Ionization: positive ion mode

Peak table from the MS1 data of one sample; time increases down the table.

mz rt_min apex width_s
578.389 11.98 2.1e1 4
534.355 11.99 3.5e1 7
433.229 11.99 3.4e1 6
111.979 11.99 1.4e1 9
117.962 12.00 1.3e1 6
269.203 12.01 7.7e1 4
145.950 12.01 1.8e1 3
511.368 12.02 3.1e1 5
100.506 12.02 4.5e1 52
486.393 12.02 1.8e1 5
455.202 12.02 1.5e1 4
137.962 12.02 1.4e1 4
151.095 12.03 2.2e1 3
499.395 12.03 1.5e1 4
100.007 12.03 1.3e1 9
243.878 12.03 1.2e1 5
467.344 12.04 6.2e1 5
503.346 12.04 4.4e1 5
130.964 12.04 2.5e1 9
112.515 12.04 1.6e1 9
322.290 12.05 3.0e1 6
182.959 12.05 2.3e1 6
113.010 12.05 2.1e1 7
454.365 12.06 7.9e1 5
424.342 12.06 7.7e1 3
485.371 12.06 4.5e1 3
424.348 12.07 6.3e1 6
158.958 12.07 6.2e1 7
336.276 12.08 7.9e1 5
184.981 12.08 4.5e1 30
498.383 12.08 4.4e1 3
352.300 12.08 4.1e1 6
367.319 12.08 2.7e1 5
371.266 12.08 8.1e1 6
459.317 12.08 6.7e1 10
397.326 12.08 4.0e1 8
393.312 12.09 3.4e1 7
416.301 12.09 2.8e1 5
243.883 12.09 1.9e1 6
542.419 12.09 1.5e1 5
111.514 12.10 2.9e1 8
141.956 12.11 4.7e1 7
460.326 12.11 1.6e1 2
305.265 12.11 1.5e1 4
140.991 12.12 2.6e1 4
113.013 12.13 2.2e1 5
112.511 12.14 1.8e1 3
349.288 12.15 5.0e1 7
579.273 12.15 4.5e1 9
157.081 12.15 2.1e1 6
161.094 12.15 1.3e1 5
262.138 12.16 3.8e1 5
283.211 12.16 2.2e1 3
518.305 12.18 6.3e1 7
372.274 12.18 3.0e1 7
619.258 12.18 1.5e1 7
113.960 12.19 4.4e1 23
532.369 12.19 3.0e1 5
100.008 12.19 1.5e1 22
327.246 12.20 8.0e1 9
480.295 12.20 5.3e1 6
537.333 12.20 3.9e1 5
283.219 12.20 2.5e1 4
480.305 12.21 3.9e1 4
350.294 12.21 1.9e1 3
493.297 12.23 5.9e1 5
579.280 12.23 3.1e1 4
444.318 12.24 2.5e1 4
405.254 12.24 4.2e1 6
128.950 12.24 2.8e1 7
165.984 12.25 1.6e1 8
157.080 12.26 1.3e1 5
372.278 12.27 1.9e1 5
327.244 12.29 5.4e1 9
101.503 12.29 1.3e1 4
165.980 12.30 1.7e1 6
115.963 12.31 3.4e1 15
140.993 12.31 2.8e1 10
112.517 12.31 2.1e1 6
153.953 12.33 1.3e1 5
158.957 12.35 5.5e1 20
141.960 12.35 5.7e1 14
335.251 12.36 4.9e1 12
140.987 12.36 2.2e1 5
101.068 12.36 1.9e1 4
243.879 12.36 1.8e1 11
507.251 12.36 1.3e1 3
139.985 12.37 5.4e1 14
111.975 12.38 1.3e1 5
111.517 12.39 3.8e1 75
371.266 12.41 3.0e1 8
110.015 12.42 3.5e1 21
137.962 12.42 1.3e1 8
130.963 12.43 2.0e1 5
561.385 12.44 1.8e1 5
141.959 12.45 6.0e1 10
113.961 12.46 3.7e1 16
128.949 12.46 2.2e1 4
223.985 12.46 1.8e1 4
117.958 12.47 1.5e1 4
157.077 12.48 2.1e1 13
100.006 12.48 1.6e1 5
480.297 12.49 5.9e1 5
481.311 12.49 1.6e1 2
143.956 12.50 4.4e1 27
157.082 12.50 1.9e1 4
101.069 12.50 1.5e1 10
154.959 12.51 1.2e1 8
561.380 12.52 3.2e1 7
142.988 12.52 1.7e1 6
556.427 12.54 2.2e1 9
165.980 12.54 1.9e1 4
243.872 12.54 1.7e1 5
153.949 12.57 1.3e1 4
517.357 12.58 5.3e1 18
149.020 12.58 4.4e1 7
113.959 12.58 3.3e1 3
154.971 12.58 2.4e1 6
241.876 12.58 2.3e1 10
301.133 12.59 5.8e1 8
110.015 12.59 3.2e1 41
128.947 12.59 1.9e1 13
513.399 12.59 1.4e1 5
139.987 12.60 5.1e1 4
140.994 12.60 2.7e1 3
128.951 12.60 1.8e1 4
130.963 12.60 1.6e1 13
518.357 12.62 1.8e1 8
112.513 12.62 1.8e1 6
157.077 12.62 1.6e1 9
158.960 12.67 4.8e1 12
468.378 12.67 3.1e1 14
112.516 12.68 2.5e1 4
243.881 12.68 2.3e1 5
141.955 12.70 4.8e1 9
469.379 12.70 1.3e1 8
144.983 12.71 1.2e1 5
451.354 12.72 2.6e1 6
154.960 12.72 1.5e1 3
223.986 12.73 2.1e1 9
117.956 12.74 1.6e1 7
184.984 12.74 4.4e1 7
140.992 12.74 3.0e1 11
138.970 12.74 1.5e1 6
469.384 12.74 1.3e1 3
101.066 12.76 1.5e1 5
184.980 12.78 4.1e1 8
113.959 12.79 3.6e1 23
100.008 12.79 1.5e1 5
473.326 12.79 5.7e1 3
157.078 12.79 1.4e1 5
158.958 12.82 4.7e1 9
115.960 12.82 3.4e1 15
474.341 12.82 2.1e1 6
128.944 12.83 1.8e1 9
335.257 12.84 1.3e1 6
241.885 12.85 2.3e1 6
140.994 12.85 3.2e1 4
565.198 12.85 3.1e1 8
510.275 12.85 2.7e1 3
509.273 12.88 6.7e1 8
491.262 12.90 4.1e1 8
241.878 12.90 2.5e1 7
100.010 12.90 1.5e1 10
563.191 12.90 2.0e1 4
565.184 12.91 2.7e1 8
302.974 12.91 1.6e1 6
363.300 12.92 3.4e1 9
140.989 12.93 3.0e1 2
567.199 12.93 1.3e1 11
111.516 12.95 3.7e1 3
430.305 12.96 2.0e1 5
509.279 12.97 5.7e1 3
223.982 12.97 2.3e1 8
112.514 12.99 3.0e1 35
100.009 12.99 1.7e1 19
112.515 13.01 2.1e1 5
137.957 13.02 1.5e1 6
429.302 13.03 4.2e1 6
101.067 13.04 2.1e1 7
138.973 13.05 1.4e1 11
184.979 13.07 4.9e1 5
385.281 13.07 4.4e1 4
157.079 13.07 2.2e1 14
341.260 13.07 6.6e1 9
113.012 13.10 3.0e1 28
256.911 13.10 1.2e1 10
165.982 13.12 2.3e1 15
125.964 13.12 1.3e1 7
243.877 13.13 3.2e1 11
241.880 13.13 2.8e1 16
143.956 13.15 5.1e1 35
158.956 13.16 3.8e1 6
590.415 13.16 1.8e1 4
128.949 13.17 1.9e1 4
263.227 13.18 1.8e1 6
143.067 13.18 1.4e1 5
509.389 13.18 1.3e1 5
182.963 13.18 4.4e1 6
241.880 13.18 2.8e1 16
